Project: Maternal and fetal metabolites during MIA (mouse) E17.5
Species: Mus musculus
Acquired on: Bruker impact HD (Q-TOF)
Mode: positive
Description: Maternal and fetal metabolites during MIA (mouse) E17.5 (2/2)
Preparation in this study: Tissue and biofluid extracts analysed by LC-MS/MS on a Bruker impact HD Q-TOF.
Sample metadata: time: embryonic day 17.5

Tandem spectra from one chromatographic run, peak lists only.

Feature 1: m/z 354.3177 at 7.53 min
|mz|height|
|---|---|
|77.0026|191|
|80.9466|191|
|101.0062|137|
|131.0906|127|
|141.0107|132|
|149.1009|118|
|166.1797|181|
|193.0511|127|
|216.1074|132|
|238.0810|132|
|252.8690|122|
|279.9308|162|
|306.9135|191|
|308.9686|147|
|319.0110|186|
|329.9123|196|
|331.3033|999|
|354.3146|989|

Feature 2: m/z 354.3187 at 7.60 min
|mz|height|
|---|---|
|76.0245|118|
|77.0060|185|
|78.0024|122|
|85.0993|126|
|109.0904|139|
|111.0616|101|
|117.0728|105|
|125.1195|110|
|166.0011|118|
|183.2050|110|
|220.1066|114|
|220.9191|110|
|304.9355|139|
|313.2848|198|
|331.3034|240|
|332.3017|261|
|334.1168|211|
|354.3172|999|

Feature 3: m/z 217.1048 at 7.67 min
|mz|height|
|---|---|
|74.9296|55|
|133.9286|100|
|140.9995|60|
|171.9462|52|
|174.8946|52|
|174.9584|62|
|175.9530|41|
|177.0223|93|
|193.0166|76|
|194.9641|62|
|195.0117|57|
|217.1041|999|

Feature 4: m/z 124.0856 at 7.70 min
|mz|height|
|---|---|
|79.0572|39|
|83.0597|79|
|108.9550|32|
|124.0862|999|

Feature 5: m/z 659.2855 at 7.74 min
|mz|height|
|---|---|
|82.9450|57|
|136.0279|78|
|179.0125|65|
|184.8837|75|
|208.9475|59|
|246.9714|62|
|253.0324|54|
|256.8662|65|
|337.0145|67|
|343.1960|59|
|372.9990|67|
|468.8969|57|
|588.9981|65|
|590.3087|73|
|608.2971|73|
|638.3299|70|
|655.6907|62|
|659.2859|999|

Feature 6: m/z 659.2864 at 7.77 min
|mz|height|
|---|---|
|131.8902|146|
|231.0966|102|
|241.0029|136|
|255.1466|97|
|282.8566|112|
|309.2037|97|
|325.9886|97|
|338.8741|102|
|393.0919|132|
|403.8635|97|
|446.2990|171|
|467.8304|112|
|482.7603|132|
|515.7791|136|
|522.8668|122|
|583.8380|102|
|657.2308|156|
|659.2944|999|

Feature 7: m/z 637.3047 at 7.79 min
|mz|height|
|---|---|
|77.9327|63|
|147.1162|166|
|154.0332|76|
|161.1354|66|
|171.1118|80|
|186.1373|73|
|232.1313|73|
|337.0271|107|
|339.1841|66|
|393.0974|136|
|515.0991|73|
|525.1844|278|
|525.2307|66|
|561.3905|71|
|581.2444|806|
|582.2607|219|
|601.9401|107|
|637.3088|999|

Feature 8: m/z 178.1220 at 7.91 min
|mz|height|
|---|---|
|119.0526|118|
|146.9581|77|
|178.1209|999|

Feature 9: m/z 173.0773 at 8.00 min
|mz|height|
|---|---|
|90.9034|77|
|110.9714|86|
|130.0624|95|
|132.0002|101|
|133.9113|89|
|144.9809|68|
|155.9751|54|
|162.0446|54|
|173.0760|999|

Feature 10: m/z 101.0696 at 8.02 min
|mz|height|
|---|---|
|87.9197|38|
|88.0231|60|
|97.0310|126|
|98.0053|79|
|101.0706|999|

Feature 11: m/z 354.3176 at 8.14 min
|mz|height|
|---|---|
|85.1013|130|
|97.0968|90|
|101.0377|118|
|104.9905|90|
|117.0729|102|
|131.0915|90|
|169.0742|106|
|179.0284|143|
|264.2712|118|
|307.9686|102|
|310.1347|98|
|313.2673|118|
|313.2975|249|
|325.9647|82|
|331.2981|273|
|332.3056|122|
|336.8275|102|
|354.3173|999|

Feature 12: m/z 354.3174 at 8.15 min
|mz|height|
|---|---|
|79.0199|135|
|93.0395|125|
|95.0848|116|
|131.0910|236|
|160.9868|135|
|161.1342|121|
|169.1903|121|
|201.1671|125|
|260.9326|135|
|294.8204|183|
|308.8872|121|
|313.2932|290|
|314.2990|203|
|314.7716|121|
|331.2618|150|
|331.3080|999|
|349.3059|290|
|354.3159|671|

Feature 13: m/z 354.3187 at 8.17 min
|mz|height|
|---|---|
|75.0260|137|
|90.9754|133|
|121.0698|129|
|123.0457|96|
|125.0335|117|
|131.0876|400|
|147.0722|133|
|216.0208|104|
|216.9201|112|
|231.0963|104|
|234.8873|133|
|331.2997|999|
|332.1299|171|
|332.3027|304|
|348.8301|100|
|349.3127|175|
|350.3118|112|
|354.3167|782|

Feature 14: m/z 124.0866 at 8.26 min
|mz|height|
|---|---|
|119.9593|38|
|124.0864|999|

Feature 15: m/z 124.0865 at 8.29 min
|mz|height|
|---|---|
|79.0185|75|
|124.0858|999|

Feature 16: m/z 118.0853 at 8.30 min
|mz|height|
|---|---|
|94.9418|58|
|118.0864|999|

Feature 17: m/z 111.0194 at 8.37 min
|mz|height|
|---|---|
|87.0041|491|
|88.0098|316|
|88.0207|283|
|89.0007|208|
|96.0056|308|
|97.0084|991|
|97.0265|999|
|98.0061|583|
|99.0171|416|
|100.0077|400|
|106.0139|500|
|109.0216|408|

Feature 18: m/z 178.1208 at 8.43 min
|mz|height|
|---|---|
|119.0477|131|
|155.9264|47|
|158.9652|39|
|178.1230|999|

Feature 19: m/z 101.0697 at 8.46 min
|mz|height|
|---|---|
|88.9985|117|
|97.0295|24|
|98.0025|81|
|101.0689|999|

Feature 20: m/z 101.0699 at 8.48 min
|mz|height|
|---|---|
|79.0174|89|
|88.0247|83|
|97.0228|97|
|98.0073|83|
|101.0701|999|

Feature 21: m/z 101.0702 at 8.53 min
|mz|height|
|---|---|
|98.0008|92|
|101.0704|999|

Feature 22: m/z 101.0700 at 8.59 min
|mz|height|
|---|---|
|88.0211|56|
|97.0274|87|
|98.0069|89|
|101.0709|999|

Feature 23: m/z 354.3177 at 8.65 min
|mz|height|
|---|---|
|81.0250|116|
|90.9772|198|
|96.0174|116|
|97.1023|103|
|99.0576|107|
|116.0517|103|
|121.0652|210|
|131.0887|227|
|143.0836|116|
|185.1304|140|
|288.1743|128|
|294.2700|116|
|300.8835|99|
|313.2960|124|
|331.3031|945|
|332.2999|227|
|333.3032|178|
|354.3197|999|

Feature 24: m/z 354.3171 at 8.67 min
|mz|height|
|---|---|
|77.0054|91|
|78.0045|91|
|80.9454|114|
|81.0704|77|
|95.0150|128|
|95.0840|68|
|131.0881|142|
|145.1030|79|
|146.0342|82|
|251.8858|65|
|264.2632|65|
|268.1327|91|
|292.2359|77|
|299.8703|82|
|331.2990|999|
|332.2985|85|
|349.3145|116|
|354.3173|488|

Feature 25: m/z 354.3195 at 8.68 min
|mz|height|
|---|---|
|75.0235|170|
|77.0075|154|
|89.0342|175|
|113.0794|154|
|117.0744|186|
|147.0818|170|
|154.0460|154|
|171.0330|223|
|217.1150|170|
|307.1071|175|
|308.8929|159|
|313.2912|516|
|314.3190|149|
|331.3030|797|
|331.9018|186|
|332.3098|282|
|337.1633|170|
|354.3158|999|

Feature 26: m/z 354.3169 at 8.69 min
|mz|height|
|---|---|
|80.9466|60|
|131.0880|136|
|141.1066|65|
|147.0819|123|
|182.0440|90|
|200.9461|93|
|226.0657|57|
|237.1906|90|
|297.1358|57|
|312.9377|63|
|313.2967|202|
|316.1020|79|
|331.2605|93|
|331.3020|999|
|332.3116|257|
|335.8164|71|
|343.2735|131|
|354.3135|650|

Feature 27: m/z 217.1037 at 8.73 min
|mz|height|
|---|---|
|117.0459|30|
|128.0592|43|
|128.9547|48|
|135.9662|24|
|157.0673|45|
|174.9501|26|
|176.9553|40|
|212.9667|51|
|217.1024|999|

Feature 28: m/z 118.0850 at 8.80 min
|mz|height|
|---|---|
|76.9325|50|
|94.9400|105|
|118.0863|999|

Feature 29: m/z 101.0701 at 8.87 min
|mz|height|
|---|---|
|89.0004|161|
|98.0075|79|
|101.0689|999|

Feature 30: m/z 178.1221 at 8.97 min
|mz|height|
|---|---|
|91.0529|162|
|94.9045|86|
|119.0377|56|
|120.9231|49|
|136.1062|96|
|153.9382|40|
|171.9435|112|
|173.9466|96|
|178.1208|999|

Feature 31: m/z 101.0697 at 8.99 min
|mz|height|
|---|---|
|82.9923|69|
|87.9960|67|
|88.0217|54|
|98.0068|177|
|101.0700|999|

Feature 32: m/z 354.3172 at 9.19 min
|mz|height|
|---|---|
|75.0250|94|
|95.0075|61|
|97.0978|59|
|117.0763|120|
|129.0723|94|
|131.0872|195|
|230.1489|64|
|264.2586|64|
|295.2908|59|
|311.2826|66|
|314.0907|79|
|314.2861|77|
|321.3145|72|
|331.3040|837|
|332.3087|147|
|333.2997|101|
|349.1817|70|
|354.3192|999|

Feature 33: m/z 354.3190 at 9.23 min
|mz|height|
|---|---|
|81.0691|80|
|111.1142|191|
|145.9482|77|
|147.0824|83|
|242.8552|105|
|271.8580|86|
|284.9558|83|
|296.0788|95|
|304.7865|83|
|313.2880|252|
|314.3018|138|
|331.0621|80|
|331.3045|852|
|331.8293|80|
|331.9141|86|
|332.3063|264|
|349.3170|148|
|354.3197|999|

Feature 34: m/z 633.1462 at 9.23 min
|mz|height|
|---|---|
|136.0590|34|
|148.9330|48|
|218.9993|34|
|224.1676|49|
|268.9951|49|
|301.1430|33|
|303.0274|33|
|318.8118|39|
|371.0945|36|
|373.1075|36|
|394.0403|34|
|446.1159|36|
|464.7228|51|
|547.6395|34|
|617.3396|37|
|630.4484|94|
|631.4452|42|
|633.1542|999|

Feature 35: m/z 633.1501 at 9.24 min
|mz|height|
|---|---|
|90.9768|60|
|132.9824|45|
|135.0025|43|
|146.9805|41|
|161.0138|56|
|226.0406|52|
|256.9150|45|
|301.0591|63|
|356.0652|63|
|377.1143|52|
|394.7221|43|
|420.6945|47|
|430.9232|65|
|473.7194|43|
|476.9128|43|
|620.4183|50|
|630.4506|73|
|633.1522|999|

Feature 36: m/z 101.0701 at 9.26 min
|mz|height|
|---|---|
|84.9947|95|
|89.0022|197|
|94.9430|67|
|98.0079|130|
|101.0691|999|

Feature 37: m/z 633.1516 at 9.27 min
|mz|height|
|---|---|
|80.9447|105|
|104.1078|114|
|107.0508|68|
|176.9776|83|
|227.0418|102|
|295.8663|77|
|357.0530|83|
|372.0322|77|
|372.0709|102|
|373.0065|62|
|373.0922|105|
|408.0444|86|
|447.1204|71|
|504.7255|74|
|578.5836|96|
|619.8049|71|
|630.4691|114|
|633.1496|999|

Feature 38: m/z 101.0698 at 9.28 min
|mz|height|
|---|---|
|89.0019|201|
|98.0007|47|
|98.9977|144|
|101.0702|999|

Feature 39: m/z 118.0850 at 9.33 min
|mz|height|
|---|---|
|108.9588|67|
|118.0865|999|

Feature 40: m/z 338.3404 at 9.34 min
|mz|height|
|---|---|
|83.0860|87|
|97.0641|91|
|98.1044|106|
|101.0784|95|
|111.0784|84|
|121.0989|91|
|128.1064|98|
|142.1217|84|
|179.1786|124|
|184.8909|113|
|212.2097|109|
|226.1706|87|
|226.9518|117|
|265.2514|91|
|303.3033|164|
|321.3165|175|
|321.3431|102|
|338.3366|999|

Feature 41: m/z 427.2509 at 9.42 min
|mz|height|
|---|---|
|164.9805|119|
|170.0353|106|
|183.9794|168|
|198.9917|270|
|213.9974|195|
|214.9862|473|
|215.9881|128|
|216.9919|128|
|229.0088|168|
|254.9731|119|
|279.0888|279|
|281.0670|203|
|286.8040|124|
|312.8214|146|
|315.2547|141|
|345.8853|190|
|425.2875|110|
|427.2501|999|

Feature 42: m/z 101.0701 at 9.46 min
|mz|height|
|---|---|
|89.0044|115|
|98.0062|346|
|101.0687|999|

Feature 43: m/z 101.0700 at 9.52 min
|mz|height|
|---|---|
|88.0259|72|
|97.0224|70|
|98.0024|131|
|98.0588|52|
|101.0691|999|

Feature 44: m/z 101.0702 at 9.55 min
|mz|height|
|---|---|
|80.4979|69|
|88.0223|80|
|98.0058|95|
|101.0699|999|

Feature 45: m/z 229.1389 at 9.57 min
|mz|height|
|---|---|
|107.0582|101|
|109.0601|55|
|146.9651|73|
|149.0537|87|
|162.0536|128|
|181.9561|133|
|181.9787|142|
|186.9796|170|
|210.9170|92|
|211.1263|101|
|229.1399|999|

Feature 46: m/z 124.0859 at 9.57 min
|mz|height|
|---|---|
|123.0485|38|
|123.0908|175|
|123.9650|39|
|124.0870|999|

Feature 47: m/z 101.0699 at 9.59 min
|mz|height|
|---|---|
|79.0166|46|
|88.0163|55|
|89.0024|82|
|98.0073|145|
|101.0691|999|

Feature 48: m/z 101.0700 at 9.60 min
|mz|height|
|---|---|
|88.0218|63|
|98.0015|73|
|99.0020|55|
|101.0699|999|

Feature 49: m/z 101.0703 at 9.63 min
|mz|height|
|---|---|
|88.0244|138|
|98.0062|154|
|101.0710|999|

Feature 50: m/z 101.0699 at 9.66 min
|mz|height|
|---|---|
|98.0074|236|
|101.0713|999|

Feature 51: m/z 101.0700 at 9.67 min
|mz|height|
|---|---|
|89.0009|157|
|98.0058|144|
|101.0695|999|

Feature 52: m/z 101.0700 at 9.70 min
|mz|height|
|---|---|
|97.0075|50|
|98.0026|91|
|98.5072|68|
|101.0701|999|

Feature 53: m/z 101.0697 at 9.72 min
|mz|height|
|---|---|
|89.0025|111|
|101.0710|999|

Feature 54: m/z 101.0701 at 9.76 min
|mz|height|
|---|---|
|101.0370|48|
|101.0690|999|

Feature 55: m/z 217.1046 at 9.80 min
|mz|height|
|---|---|
|80.9442|54|
|82.9441|32|
|133.9272|49|
|151.9450|115|
|152.9745|41|
|163.1499|53|
|176.9482|26|
|217.1058|999|

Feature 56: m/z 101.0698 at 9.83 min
|mz|height|
|---|---|
|89.0000|71|
|99.0063|108|
|101.0690|999|

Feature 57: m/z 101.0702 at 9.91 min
|mz|height|
|---|---|
|89.0020|55|
|94.9445|51|
|98.0053|162|
|101.0699|999|

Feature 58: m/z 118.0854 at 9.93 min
|mz|height|
|---|---|
|116.9708|233|
|117.9542|224|
|117.9798|66|
|118.0873|999|

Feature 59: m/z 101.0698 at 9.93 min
|mz|height|
|---|---|
|79.0018|59|
|98.0165|57|
|99.0006|76|
|101.0700|999|

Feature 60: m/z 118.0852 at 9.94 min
|mz|height|
|---|---|
|116.9704|257|
|117.0620|84|
|117.9585|205|
|118.0850|999|

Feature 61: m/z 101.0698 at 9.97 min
|mz|height|
|---|---|
|80.0477|55|
|89.0014|140|
|98.0052|28|
|101.0695|999|

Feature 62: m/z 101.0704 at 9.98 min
|mz|height|
|---|---|
|88.5027|67|
|97.5104|94|
|98.0072|212|
|101.0704|999|

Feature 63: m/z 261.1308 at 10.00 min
|mz|height|
|---|---|
|175.9922|100|
|184.8808|116|
|194.9406|69|
|204.0775|89|
|218.8409|81|
|261.1284|999|

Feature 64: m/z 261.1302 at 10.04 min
|mz|height|
|---|---|
|80.9415|64|
|148.1016|106|
|184.8878|102|
|206.8620|56|
|210.8790|74|
|220.1062|60|
|221.9692|145|
|224.0586|113|
|242.1101|53|
|261.1302|999|

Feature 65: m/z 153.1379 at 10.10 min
|mz|height|
|---|---|
|110.0602|124|
|136.0068|109|
|153.1391|999|

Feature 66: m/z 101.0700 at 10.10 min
|mz|height|
|---|---|
|88.0216|51|
|98.0077|98|
|101.0694|999|

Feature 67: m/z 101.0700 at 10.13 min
|mz|height|
|---|---|
|96.1417|86|
|101.0696|999|

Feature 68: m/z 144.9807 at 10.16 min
|mz|height|
|---|---|
|85.0411|123|
|117.9565|132|
|117.9763|106|
|118.9677|98|
|121.9436|102|
|121.9658|999|
|127.9663|119|
|131.9389|55|
|131.9584|81|
|144.9802|978|

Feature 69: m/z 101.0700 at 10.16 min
|mz|height|
|---|---|
|88.0242|75|
|98.0065|126|
|101.0698|999|

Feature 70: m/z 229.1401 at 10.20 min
|mz|height|
|---|---|
|90.9764|267|
|116.9620|78|
|119.9708|184|
|121.9719|92|
|139.0540|97|
|162.9116|126|
|165.9634|102|
|177.9960|145|
|181.9716|53|
|186.9065|136|
|186.9799|82|
|189.0965|97|
|210.9728|102|
|229.1364|999|

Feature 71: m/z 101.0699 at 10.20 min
|mz|height|
|---|---|
|76.9329|46|
|88.9987|39|
|98.0063|100|
|99.0061|41|
|101.0703|999|

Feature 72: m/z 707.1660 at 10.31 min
|mz|height|
|---|---|
|124.9982|59|
|184.0746|366|
|184.8871|163|
|185.8809|87|
|229.1547|57|
|244.9752|54|
|284.8089|80|
|298.8611|83|
|429.0632|54|
|432.8926|94|
|510.6911|64|
|540.8983|64|
|544.0209|57|
|582.5132|54|
|591.3040|71|
|612.6337|64|
|667.9817|83|
|707.1664|999|

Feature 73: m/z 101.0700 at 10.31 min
|mz|height|
|---|---|
|89.0014|44|
|97.0295|35|
|98.0088|38|
|101.0697|999|

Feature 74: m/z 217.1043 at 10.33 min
|mz|height|
|---|---|
|80.9464|133|
|133.9282|60|
|133.9563|34|
|135.9243|107|
|151.9428|62|
|217.1026|999|
